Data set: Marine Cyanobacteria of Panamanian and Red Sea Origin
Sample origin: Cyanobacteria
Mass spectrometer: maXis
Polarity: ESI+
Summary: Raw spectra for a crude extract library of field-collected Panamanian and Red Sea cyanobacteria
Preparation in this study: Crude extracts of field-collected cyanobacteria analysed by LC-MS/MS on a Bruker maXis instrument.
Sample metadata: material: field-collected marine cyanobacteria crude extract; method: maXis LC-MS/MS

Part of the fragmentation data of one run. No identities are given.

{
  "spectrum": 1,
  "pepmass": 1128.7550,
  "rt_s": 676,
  "peakList": [[674.416, 100], [675.418, 40], [676.414, 48], [677.418, 18], [678.417, 7]]
}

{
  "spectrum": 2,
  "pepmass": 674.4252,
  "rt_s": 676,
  "peakList": [[378.179, 2], [396.193, 45], [397.196, 11], [398.190, 14], [399.194, 3], [674.418, 100]]
}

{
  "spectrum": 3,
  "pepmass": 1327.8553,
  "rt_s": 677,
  "peakList": [[674.417, 100], [675.420, 42], [676.414, 42], [677.417, 15], [678.418, 4]]
}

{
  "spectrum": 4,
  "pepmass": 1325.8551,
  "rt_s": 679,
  "peakList": [[374.212, 4], [674.416, 100], [675.418, 45], [676.413, 35], [677.420, 21], [678.410, 5]]
}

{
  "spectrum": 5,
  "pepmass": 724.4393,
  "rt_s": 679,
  "peakList": [[140.107, 13], [216.093, 7], [253.163, 10], [266.170, 6], [305.229, 7], [337.202, 8], [396.192, 58], [397.191, 13], [398.190, 27], [399.199, 11], [440.253, 7], [665.294, 8], [690.488, 14], [724.436, 100]]
}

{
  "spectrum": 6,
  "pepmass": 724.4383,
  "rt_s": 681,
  "peakList": [[98.899, 5], [121.102, 9], [185.139, 5], [194.118, 6], [200.141, 6], [277.150, 6], [334.318, 6], [338.339, 6], [391.279, 9], [396.190, 34], [397.190, 12], [398.185, 15], [663.494, 8], [724.429, 100]]
}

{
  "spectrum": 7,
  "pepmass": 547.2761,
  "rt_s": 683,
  "peakList": [[199.150, 14], [311.294, 13], [435.254, 22], [460.227, 13], [461.227, 20], [473.201, 13], [488.225, 13], [504.242, 14], [519.266, 18], [521.293, 39], [522.286, 17], [545.379, 13], [545.464, 14], [547.268, 100]]
}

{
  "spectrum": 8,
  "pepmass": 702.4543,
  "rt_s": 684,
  "peakList": [[123.079, 13], [140.109, 17], [158.116, 15], [184.076, 8], [190.146, 13], [356.200, 7], [358.200, 9], [374.211, 23], [375.212, 8], [376.206, 16], [396.191, 35], [397.196, 11], [398.190, 17], [700.432, 100]]
}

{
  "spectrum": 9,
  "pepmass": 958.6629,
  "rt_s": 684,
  "peakList": [[140.107, 50], [149.023, 100], [150.024, 8], [167.034, 36], [261.151, 8], [279.159, 12], [342.188, 11], [391.285, 75], [392.289, 18], [393.286, 9], [568.379, 46], [569.379, 9], [570.374, 10], [572.396, 11]]
}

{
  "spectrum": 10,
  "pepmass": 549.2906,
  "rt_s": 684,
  "peakList": [[433.201, 3], [434.242, 5], [435.256, 9], [436.257, 4], [447.219, 10], [461.239, 3], [462.238, 4], [474.207, 3], [521.292, 12], [522.293, 6], [546.383, 5], [547.270, 15], [547.373, 4], [549.286, 100]]
}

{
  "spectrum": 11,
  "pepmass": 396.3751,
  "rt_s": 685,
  "peakList": [[109.102, 20], [123.119, 20], [133.101, 26], [145.099, 67], [147.117, 32], [149.024, 97], [150.027, 81], [151.029, 68], [152.030, 30], [157.100, 27], [159.118, 31], [168.036, 36], [214.163, 18], [396.371, 100]]
}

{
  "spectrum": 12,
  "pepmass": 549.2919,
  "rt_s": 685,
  "peakList": [[420.229, 4], [433.203, 5], [434.248, 4], [435.256, 9], [436.261, 5], [447.218, 11], [448.224, 9], [517.260, 5], [520.247, 4], [521.290, 19], [522.297, 7], [547.269, 7], [547.381, 3], [549.287, 100]]
}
